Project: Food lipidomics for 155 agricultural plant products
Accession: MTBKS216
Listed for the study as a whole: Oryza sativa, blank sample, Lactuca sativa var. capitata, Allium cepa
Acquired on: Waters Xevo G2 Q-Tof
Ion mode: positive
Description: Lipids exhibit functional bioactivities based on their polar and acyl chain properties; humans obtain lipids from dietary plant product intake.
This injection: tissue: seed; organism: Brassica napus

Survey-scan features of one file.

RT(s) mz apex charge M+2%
4 215.031 3.6e2 - -
5 155.975 3.8e2 - -
5 145.989 3.5e2 - -
5 118.071 3.2e2 - -
5 164.013 3.2e2 - -
5 182.986 5.1e2 - -
5 171.126 4.1e2 - -
7 215.025 3.4e2 - -
7 187.130 4.3e2 - -
7 102.094 3.2e2 - -
7 163.130 6.5e2 - -
8 197.002 4.2e2 - -
8 198.091 3.8e2 - -
8 155.971 5.8e2 - -
8 151.094 5.0e2 - -
9 164.965 7.0e2 - -
9 251.186 9.1e2 - -
9 163.133 4.8e2 - -
9 391.283 1.1e3 - -
9 105.951 4.6e2 - -
9 157.135 4.4e2 - -
9 187.127 4.0e2 - -
10 258.116 3.7e2 - -
10 279.163 5.1e2 - -
10 149.028 4.9e2 - -
11 193.144 8.6e2 - -
11 139.046 4.6e2 - -
11 187.132 3.8e2 - -
12 258.122 5.3e2 - -
12 171.132 6.1e2 - -
12 145.987 1.2e3 - -
12 251.178 7.5e2 - -
12 114.091 7.1e2 - -
13 147.985 5.7e2 - -
14 781.230 1.5e3 - -
14 533.255 1.4e3 - -
14 127.041 8.3e2 - -
14 145.050 6.7e2 - -
16 207.066 1.8e3 - -
16 135.105 1.8e3 - -
16 325.116 1.1e3 - -
16 610.211 9.6e2 - -
16 107.070 6.1e2 - -
16 163.060 5.7e2 - -
16 300.200 4.2e2 - -
16 102.129 3.9e2 - -
16 302.191 3.4e2 - -
18 169.088 1.1e3 - -
18 194.116 1.0e3 - -
18 117.092 9.1e2 - -
18 173.118 8.8e2 - -
18 209.118 8.4e2 - -
18 185.119 8.2e2 - -
18 211.100 7.7e2 - -
18 114.093 6.3e2 - -
18 199.098 5.9e2 - -
18 218.141 5.1e2 - -
18 224.071 3.7e2 - -
18 413.259 3.2e2 - -
19 225.148 1.9e3 - -
19 167.107 1.6e3 - -
19 276.955 1.5e3 - -
19 197.119 1.3e3 - -
19 189.066 1.0e3 - -
19 144.048 9.1e2 - -
19 141.092 5.4e2 - -
19 215.169 4.9e2 - -
19 168.113 4.4e2 - -
19 149.099 3.5e2 - -
19 171.126 3.3e2 - -
20 178.037 1.9e3 - -
20 181.123 5.4e2 - -
20 279.165 5.2e2 - -
20 391.296 5.2e2 - -
20 109.101 5.1e2 - -
20 115.077 4.7e2 - -
20 186.152 4.3e2 - -
20 219.143 3.6e2 - -
21 200.167 1.3e3 - -
21 222.114 1.3e3 - -
21 101.061 1.1e3 - -
21 293.198 1.0e3 - -
21 209.154 8.3e2 - -
21 269.180 5.0e2 - -
21 215.163 4.8e2 - -
21 149.062 4.2e2 - -
21 206.088 3.5e2 - -
21 225.152 1.6e3 - -
21 291.113 1.6e3 - -
21 163.133 1.6e3 - -
21 162.055 1.5e3 - -
21 290.107 1.1e3 - -
21 178.087 8.4e2 - -
21 277.127 5.6e2 - -
21 237.150 5.0e2 - -
21 147.070 4.2e2 - -
21 183.139 3.9e2 - -
21 253.148 3.5e2 - -
22 162.057 2.0e3 - -
22 231.175 6.0e2 - -
22 193.050 5.0e2 - -
22 208.167 4.7e2 - -
22 151.115 3.2e2 - -
22 211.171 8.0e2 - -
22 309.230 4.7e2 - -
23 164.015 3.9e2 - -
23 125.933 3.7e2 - -
23 243.163 3.7e2 - -
23 241.184 3.7e2 - -
23 157.125 3.4e2 - -
23 192.106 3.3e2 - -
23 129.103 9.4e2 - -
23 149.022 7.4e2 - -
23 282.221 5.0e2 - -
23 253.176 4.3e2 - -
23 214.181 4.1e2 - -
23 141.094 3.9e2 - -
23 171.133 3.8e2 - -
23 279.160 8.1e2 - -
23 102.091 6.8e2 - -
23 235.166 6.3e2 - -
23 255.160 5.4e2 - -
23 167.105 3.9e2 - -
24 162.060 7.4e2 - -
24 145.986 6.3e2 - -
24 194.120 4.1e2 - -
24 207.164 6.5e2 - -
24 143.106 4.4e2 - -
24 221.181 4.3e2 - -
25 226.181 1.4e3 - -
25 391.282 7.6e2 - -
25 206.115 5.6e2 - -
25 267.151 4.6e2 - -
25 214.187 3.9e2 - -
25 123.081 4.8e2 - -
25 237.147 3.2e2 - -
25 105.956 8.2e2 - -
25 205.145 6.4e2 - -
25 235.197 6.1e2 - -
25 198.159 4.0e2 - -
25 215.024 3.2e2 - -
25 118.073 4.8e2 - -
25 253.180 4.2e2 - -
25 115.076 3.8e2 - -
25 290.103 3.2e2 - -
26 239.164 7.4e2 - -
26 145.982 6.2e2 - -
26 213.154 5.4e2 - -
26 241.179 4.0e2 - -
26 229.190 3.3e2 - -
26 197.117 6.9e2 - -
26 227.160 4.4e2 - -
26 209.150 3.7e2 - -
26 291.112 3.7e2 - -
26 291.199 3.6e2 - -
26 151.102 3.5e2 - -
26 225.146 3.4e2 - -
26 195.131 6.6e2 - -
26 239.131 6.4e2 - -
26 117.093 4.4e2 - -
26 239.149 4.1e2 - -
26 436.166 3.5e2 - -
26 226.186 1.1e3 - -
26 172.154 3.5e2 - -
26 229.205 3.1e2 - -
27 237.113 8.1e2 - -
27 163.075 6.3e2 - -
27 255.199 6.2e2 - -
27 195.142 3.1e2 - -
27 237.188 4.4e2 - -
27 196.999 3.8e2 - -
27 139.048 3.5e2 - -
27 156.123 3.1e2 - -
27 293.208 3.7e2 - -
27 195.138 3.6e2 - -
28 342.189 5.2e2 - -
28 111.092 4.3e2 - -
28 192.138 1.3e3 - -
28 235.186 7.8e2 - -
28 391.294 5.7e2 - -
28 211.173 3.2e2 - -
28 214.182 3.8e2 - -
29 223.167 5.5e2 - -
29 114.094 4.4e2 - -
29 224.102 4.2e2 - -
29 144.962 3.6e2 - -
29 191.166 1.1e3 - -
29 193.141 5.6e2 - -
29 199.176 5.2e2 - -
29 293.170 5.1e2 - -
29 147.982 3.8e2 - -
29 237.109 1.1e3 - -
29 235.167 3.4e2 - -
30 119.090 5.7e2 - -
30 272.185 4.1e2 - -
30 103.956 1.7e3 - -
30 170.135 8.5e2 - -
30 197.150 3.6e2 - -
30 147.977 3.6e2 - -
30 194.116 3.1e2 - -
30 207.177 5.3e2 - -
30 237.182 5.1e2 - -
30 155.105 3.1e2 - -
31 279.162 5.4e2 - -
31 155.973 4.2e2 - -
31 253.176 3.7e2 - -
31 198.161 3.1e2 - -
31 199.169 3.1e2 - -
31 195.122 4.6e2 - -
31 244.195 4.1e2 - -
31 197.003 6.2e2 - -
31 237.114 6.0e2 - -
31 242.216 3.2e2 - -
32 204.137 3.2e2 - -
32 199.176 5.2e2 - -
32 147.983 4.1e2 - -
32 237.168 3.1e2 - -
32 255.156 1.2e3 - -
32 107.074 5.2e2 - -
33 269.215 3.5e2 - -
33 195.118 4.1e2 - -
33 145.986 7.4e2 - -
33 258.113 5.2e2 - -
33 248.169 4.0e2 - -
33 211.171 3.6e2 - -
33 283.193 3.4e2 - -
33 267.144 3.3e2 - -
34 249.203 1.2e3 - -
34 329.003 7.0e2 - -
34 117.091 3.5e2 - -
34 129.103 1.3e3 - -
34 219.169 4.3e2 - -
34 158.153 3.7e2 - -
34 163.134 3.9e2 - -
34 164.017 3.5e2 - -
35 255.155 4.8e2 - -
35 197.002 3.2e2 - -
35 249.207 1.4e3 - -
35 279.163 3.8e2 - -
35 327.008 5.5e2 - -
35 234.058 3.5e2 - -
36 329.009 5.0e2 - -
36 228.200 1.0e3 - -
36 114.093 6.9e2 - -
36 139.049 3.9e2 - -
36 172.146 3.7e2 - -
36 420.326 3.2e2 - -
36 250.210 3.1e2 - -
36 156.117 3.8e2 - -
37 151.094 5.4e2 - -
37 327.014 5.2e2 - -
37 188.959 1.9e3 - -
37 227.199 8.3e2 - -
37 237.187 6.2e2 - -
37 219.167 3.8e2 - -
37 215.026 4.5e2 - -
37 117.096 3.7e2 - -
37 144.961 3.1e2 - -
38 391.283 5.7e2 - -
38 195.120 4.6e2 - -
38 219.176 5.3e2 - -
38 139.043 3.5e2 - -
38 198.167 3.4e2 - -
39 228.193 1.2e3 - -
39 157.082 4.5e2 - -
39 197.004 3.4e2 - -
39 474.281 4.6e2 - -
39 225.188 4.3e2 - -
39 281.135 4.0e2 - -
39 209.154 3.6e2 - -
39 461.264 3.6e2 - -
40 172.959 3.4e2 - -
40 251.186 7.6e2 - -
41 119.088 9.7e2 - -
41 460.271 6.1e2 - -
41 279.156 5.2e2 - -
41 105.960 5.1e2 - -
42 227.202 1.0e3 - -
42 295.119 4.5e2 - -
42 267.143 3.5e2 - -
42 391.280 6.3e2 - -
42 187.135 3.3e2 - -
43 195.124 3.3e2 - -
43 247.165 4.1e2 - -
45 172.170 6.1e2 - -
45 295.119 3.9e2 - -
46 318.133 3.2e2 - -
47 237.182 4.7e2 - -
47 111.091 4.1e2 - -
47 129.100 8.5e2 - -
48 309.236 4.4e2 - -
48 252.191 3.8e2 - -
48 258.123 4.3e2 - -
48 151.101 8.4e2 - -
48 111.115 3.1e2 - -
49 145.988 7.9e2 - -
49 309.225 6.9e2 - -
49 267.153 4.5e2 - -
49 418.242 4.1e2 - -
49 157.130 4.2e2 - -
49 251.186 9.4e2 - -
49 237.182 3.6e2 - -
49 129.103 1.0e3 - -
50 114.091 4.9e2 - -
50 279.158 5.8e2 - -
50 215.028 4.1e2 - -
50 198.161 3.8e2 - -
50 139.043 4.0e2 - -
51 156.114 3.8e2 - -
51 309.226 6.6e2 - -
52 199.171 6.2e2 - -
52 151.100 4.6e2 - -
52 391.286 9.7e2 - -
52 156.142 3.5e2 - -
52 196.997 3.2e2 - -
53 193.154 3.7e2 - -
53 195.126 5.9e2 - -
53 114.094 3.8e2 - -
53 117.092 3.7e2 - -
53 107.070 3.2e2 - -
53 198.183 8.0e2 - -
53 211.172 3.2e2 - -
53 119.091 4.3e2 - -
53 139.051 4.1e2 - -
53 267.145 3.7e2 - -
54 207.165 3.3e2 - -
54 193.145 5.4e2 - -
54 234.056 4.0e2 - -
54 318.133 3.6e2 - -
55 209.192 5.0e2 - -
55 135.115 3.8e2 - -
55 157.086 5.4e2 - -
55 191.181 3.6e2 - -
56 191.177 6.2e2 - -
56 251.185 8.9e2 - -
56 207.160 4.5e2 - -
56 135.121 4.5e2 - -
56 237.181 3.9e2 - -
56 418.231 3.7e2 - -
56 139.048 3.6e2 - -
56 228.193 1.2e3 - -
56 199.171 6.9e2 - -
56 105.956 6.3e2 - -
57 153.126 5.5e2 - -
57 199.166 4.7e2 - -
57 195.122 3.8e2 - -
57 391.280 8.1e2 - -
57 198.189 8.0e2 - -
57 151.092 6.8e2 - -
57 227.204 4.2e2 - -
58 259.190 4.2e2 - -
58 228.200 1.3e3 - -
58 111.093 3.8e2 - -
58 318.141 3.8e2 - -
58 121.126 3.6e2 - -
58 207.167 9.5e2 - -
58 209.186 5.0e2 - -
58 215.028 4.0e2 - -
59 190.960 1.6e3 - -
59 139.043 6.0e2 - -
59 119.093 4.2e2 - -
59 163.136 3.7e2 - -
59 105.953 1.2e3 - -
59 135.107 6.6e2 - -
59 139.053 5.1e2 - -
59 103.957 1.1e3 - -
59 279.163 6.1e2 - -
59 205.090 4.0e2 - -
60 199.173 7.0e2 - -
60 267.148 3.8e2 - -
60 418.232 4.4e2 - -
61 294.206 5.0e2 - -
61 293.200 3.9e2 - -
61 117.095 3.7e2 - -
61 372.229 3.7e2 1 -
61 195.125 4.4e2 - -
61 251.188 8.0e2 - -
61 145.986 6.3e2 - -
62 229.195 5.1e2 - -
62 267.153 3.3e2 - -
62 190.958 1.5e3 - -
62 129.101 8.2e2 - -
62 199.170 6.6e2 - -
62 193.146 6.4e2 - -
62 279.164 6.0e2 - -
62 139.047 4.5e2 - -
62 267.146 4.3e2 - -
63 111.095 3.4e2 - -
63 207.166 4.2e2 - -
63 197.004 3.3e2 - -
64 193.143 5.7e2 - -
64 249.185 4.0e2 - -
64 211.106 3.5e2 - -
64 151.099 3.8e2 - -
64 141.097 3.6e2 - -
64 172.154 5.0e2 - -
64 255.235 6.8e2 - -
64 219.175 3.5e2 - -
64 225.188 3.1e2 - -
65 251.179 1.0e3 - -
